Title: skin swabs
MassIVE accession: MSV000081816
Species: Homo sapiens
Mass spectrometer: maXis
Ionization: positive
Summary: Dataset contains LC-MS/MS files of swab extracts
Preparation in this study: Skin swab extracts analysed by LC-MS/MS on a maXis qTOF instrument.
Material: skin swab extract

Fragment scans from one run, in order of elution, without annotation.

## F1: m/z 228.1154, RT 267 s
peakList = [(175.1484,100),(109.1087,61),(209.1545,54),(107.0918,46),(177.1660,45),(121.0988,41),(97.0628,41)]

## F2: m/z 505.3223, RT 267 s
peakList = [(124.0761,100),(89.0582,73),(152.0571,62),(219.0698,54),(261.1307,50),(373.1817,48),(252.1952,48),(482.1378,47),(161.0980,42),(228.1220,41)]

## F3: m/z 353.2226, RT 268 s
peakList = [(289.2161,100),(335.2194,88),(287.2027,41),(334.2144,34),(333.2044,32),(203.1091,30),(351.2094,29),(317.2113,26),(306.2159,23),(271.1990,22)]

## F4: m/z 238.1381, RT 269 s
peakList = [(178.1230,100),(223.0568,14),(180.1241,11),(159.1119,8),(232.9835,7),(172.9709,6)]

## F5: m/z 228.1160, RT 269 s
peakList = [(228.1185,100),(97.0992,19),(149.1408,16),(137.0963,15),(128.0768,14),(151.1105,12),(171.1115,11),(186.9570,11),(211.1673,11),(165.1281,8)]

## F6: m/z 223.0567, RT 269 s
peakList = [(207.0322,100),(186.9928,99)]

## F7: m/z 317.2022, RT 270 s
peakList = [(271.2074,100),(253.1916,71),(299.2008,55),(123.1175,54),(255.2226,27),(254.2032,22),(300.2026,22),(243.2075,21),(239.1781,20),(133.1004,19)]

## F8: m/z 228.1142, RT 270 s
peakList = [(161.1302,100),(175.1527,87),(211.1661,81),(116.9281,77),(112.0420,54),(212.0569,36)]

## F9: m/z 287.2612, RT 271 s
peakList = [(226.2165,100),(270.2434,16),(227.2204,12)]

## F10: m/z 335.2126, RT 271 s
peakList = [(289.2169,100),(243.2093,90),(271.2039,90),(261.2200,78),(317.2098,70),(109.1003,45),(307.2242,40),(187.1488,36),(333.2353,34),(173.1305,33)]

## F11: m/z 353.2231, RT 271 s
peakList = [(289.2173,100),(335.2198,54),(317.2063,28),(307.2300,27),(243.2121,25),(336.2228,21),(261.2214,19),(244.2185,18),(290.2143,17),(241.1930,15)]

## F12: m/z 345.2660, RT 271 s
peakList = [(226.2165,100),(227.2200,13)]
